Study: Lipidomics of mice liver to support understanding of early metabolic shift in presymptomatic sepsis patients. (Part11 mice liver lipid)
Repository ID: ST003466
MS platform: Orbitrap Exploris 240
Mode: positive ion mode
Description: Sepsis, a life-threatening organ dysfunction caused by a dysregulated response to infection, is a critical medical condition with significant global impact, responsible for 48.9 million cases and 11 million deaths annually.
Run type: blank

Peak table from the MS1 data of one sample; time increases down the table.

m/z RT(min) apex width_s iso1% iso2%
557.445 16.34 6.6e4 23 - -
665.460 16.34 6.6e4 24 - -
521.829 16.34 6.2e4 25 - -
778.581 16.35 1.9e5 5 - -
839.786 16.35 1.9e5 7 - -
699.516 16.35 1.8e5 3 - -
789.577 16.35 1.8e5 6 - -
753.061 16.35 1.6e5 9 - -
724.536 16.35 1.5e5 7 - -
660.489 16.35 1.4e5 8 61 -
744.453 16.35 1.4e5 22 - -
636.479 16.35 1.3e5 5 - -
628.500 16.35 1.2e5 29 - -
654.332 16.35 1.2e5 7 - -
610.184 16.35 1.1e5 15 - -
1020.699 16.35 1.1e5 9 - -
638.656 16.35 1.1e5 14 - -
629.195 16.35 1.1e5 12 - -
761.466 16.35 1.0e5 10 - -
445.120 16.35 1.0e5 81 - -
227.449 16.35 9.7e4 3 - -
578.437 16.35 9.7e4 9 - -
890.817 16.35 9.5e4 14 - -
624.236 16.35 9.3e4 55 - -
811.606 16.35 9.2e4 12 - -
301.141 16.35 9.0e4 25 - -
615.488 16.35 8.9e4 44 - -
226.159 16.35 8.8e4 14 - -
933.695 16.35 8.2e4 18 - -
299.062 16.35 8.0e4 6 - -
776.234 16.35 8.0e4 9 - -
898.666 16.35 7.8e4 8 - -
436.399 16.35 7.7e4 16 - -
491.309 16.35 7.3e4 63 - -
726.533 16.35 7.0e4 12 - -
380.337 16.35 6.8e4 26 - -
516.374 16.35 6.7e4 8 - -
261.131 16.35 5.6e4 18 - -
964.709 16.36 2.1e5 3 - -
824.768 16.36 2.0e5 8 - -
426.343 16.36 1.6e5 109 - -
565.354 16.36 1.5e5 12 - -
749.549 16.36 1.4e5 6 - -
514.395 16.36 1.4e5 302 - -
817.277 16.36 1.3e5 8 - -
716.520 16.36 1.3e5 7 - -
936.568 16.36 1.3e5 359 - -
955.707 16.36 1.3e5 11 - -
892.712 16.36 1.3e5 3 - -
980.595 16.36 1.2e5 13 - -
830.608 16.36 1.2e5 12 - -
755.557 16.36 1.1e5 7 - -
414.868 16.36 1.1e5 163 - -
836.619 16.36 1.1e5 12 125 -
824.603 16.36 1.0e5 9 - -
856.305 16.36 1.0e5 11 - -
327.201 16.36 9.7e4 80 - -
617.467 16.36 9.4e4 14 - -
818.594 16.36 9.4e4 10 - -
851.783 16.36 9.2e4 7 - -
757.556 16.36 8.9e4 13 - -
835.620 16.36 8.7e4 5 - -
300.202 16.36 8.5e4 14 - -
333.300 16.36 8.4e4 38 - -
305.303 16.36 7.8e4 22 - -
605.125 16.36 7.2e4 7 - -
758.666 16.37 1.7e5 7 - -
759.568 16.37 1.7e5 12 - -
892.542 16.37 1.6e5 419 - -
272.944 16.37 1.6e5 182 - -
1034.678 16.37 1.6e5 24 - -
687.507 16.37 1.6e5 6 - -
770.566 16.37 1.5e5 7 - -
732.545 16.37 1.5e5 5 - -
702.536 16.37 1.5e5 5 - -
682.179 16.37 1.4e5 9 - -
527.435 16.37 1.2e5 20 - -
985.726 16.37 1.2e5 6 - -
712.526 16.37 1.1e5 5 - -
656.401 16.37 1.1e5 25 - -
730.534 16.37 1.1e5 14 - -
760.226 16.37 1.1e5 20 - -
777.235 16.37 1.0e5 9 - -
357.147 16.37 1.0e5 8 - -
711.398 16.37 1.0e5 10 - -
772.568 16.37 1.0e5 15 - -
372.102 16.37 9.4e4 54 - -
513.322 16.37 8.9e4 7 - -
427.267 16.37 8.8e4 38 - -
718.530 16.37 8.6e4 22 - -
554.427 16.37 8.4e4 12 - -
540.411 16.37 8.1e4 22 - -
843.812 16.37 7.8e4 3 - -
728.535 16.37 7.4e4 16 - -
477.302 16.37 7.3e4 30 - -
701.193 16.38 1.3e5 7 - -
513.419 16.38 7.9e4 305 - -
469.393 16.38 6.7e4 52 - -
604.456 16.38 6.6e4 12 - -
391.342 16.38 6.3e4 9 - -
414.232 16.38 5.8e4 7 - -
956.210 16.39 1.3e5 9 - -
663.168 16.39 1.1e5 3 - -
312.362 16.39 8.4e4 70 - -
557.348 16.39 7.7e4 15 - -
817.942 16.40 1.6e5 9 - -
346.880 16.40 8.9e4 70 - -
301.148 16.40 6.7e4 9 - -
914.678 16.40 6.5e4 11 - -
363.311 16.40 5.7e4 25 - -
878.816 16.42 1.6e5 9 - -
854.731 16.42 1.4e5 9 - -
701.408 16.42 7.6e4 26 - -
743.545 16.42 6.8e4 11 - -
628.464 16.42 6.8e4 18 - -
798.923 16.42 5.9e4 4 - -
485.388 16.42 5.2e4 7 - -
740.886 16.42 4.8e4 3 - -
827.710 16.43 1.9e5 9 50 -
869.698 16.43 1.4e5 6 61 -
843.684 16.43 9.4e4 5 - -
848.628 16.43 9.2e4 8 - -
864.799 16.43 6.7e4 11 - -
329.005 16.43 5.7e4 24 - -
904.831 16.44 1.8e5 6 60 -
916.832 16.44 1.3e5 4 53 -
211.144 16.44 5.5e4 11 - -
418.880 16.44 5.1e4 18 - -
609.882 16.44 5.0e4 7 - -
855.970 16.44 4.7e4 7 - -
921.731 16.45 2.1e5 4 57 -
956.864 16.45 1.9e5 4 65 -
492.884 16.45 9.5e4 122 - -
875.651 16.45 9.2e4 8 - -
942.847 16.45 8.7e4 5 72 -
786.577 16.45 6.5e4 5 - -
876.531 16.45 6.2e4 11 - -
1043.771 16.45 6.2e4 20 - -
792.576 16.45 6.1e4 8 - -
734.527 16.45 5.8e4 7 - -
607.960 16.45 5.7e4 8 - -
568.348 16.45 5.0e4 7 - -
953.581 16.45 4.9e4 4 - -
486.867 16.46 4.7e4 7 - -
565.567 16.47 5.4e4 9 - -
469.296 16.47 4.6e4 7 - -
569.434 16.48 1.1e5 26 - -
1043.273 16.48 6.7e4 18 - -
796.583 16.48 5.5e4 4 - -
729.663 16.48 5.1e4 7 - -
759.674 16.48 4.9e4 3 - -
795.580 16.48 4.6e4 7 - -
682.515 16.49 6.9e4 7 - -
876.637 16.49 6.2e4 7 - -
608.385 16.49 5.3e4 27 - -
1014.752 16.49 5.1e4 5 - -
818.597 16.50 7.2e4 9 - -
764.783 16.50 4.9e4 7 - -
840.626 16.52 5.1e4 3 - -
590.551 16.52 5.0e4 8 - -
831.684 16.53 1.6e5 8 70 -
578.437 16.53 5.6e4 11 - -
535.335 16.54 6.3e4 20 - -
841.726 16.55 1.2e5 7 59 -
301.141 16.55 6.7e4 13 - -
857.699 16.55 6.3e4 7 - -
441.887 16.55 5.4e4 17 - -
895.334 16.55 5.1e4 14 - -
631.895 16.55 4.7e4 6 - -
862.786 16.56 9.6e4 9 74 -
818.276 16.56 8.6e4 59 - -
867.742 16.56 6.5e4 7 71 -
893.837 16.56 5.4e4 7 - -
674.503 16.56 5.1e4 5 - -
826.607 16.56 5.1e4 6 - -
775.691 16.56 5.0e4 5 - -
733.546 16.58 9.9e4 28 - -
875.986 16.58 7.7e4 21 - -
788.577 16.58 7.1e4 14 - -
497.424 16.58 5.9e4 12 - -
299.062 16.58 5.2e4 15 - -
1101.315 16.59 6.4e4 18 - -
954.834 16.59 5.9e4 7 - -
1040.633 16.60 5.8e4 16 - -
224.956 16.61 1.1e5 77 - -
927.688 16.61 6.8e4 23 - -
387.215 16.61 6.7e4 24 - -
806.594 16.61 6.4e4 9 - -
835.618 16.62 5.3e4 13 - -
555.177 16.62 5.1e4 9 - -
553.408 16.64 6.4e4 25 - -
895.000 16.64 5.8e4 17 - -
252.951 16.64 5.1e4 24 - -
1130.336 16.64 4.8e4 5 - -
585.443 16.65 7.3e4 15 - -
656.495 16.65 7.0e4 18 - -
529.414 16.65 5.2e4 18 - -
717.523 16.65 5.2e4 4 - -
729.663 16.65 4.7e4 5 - -
573.360 16.66 6.5e4 13 - -
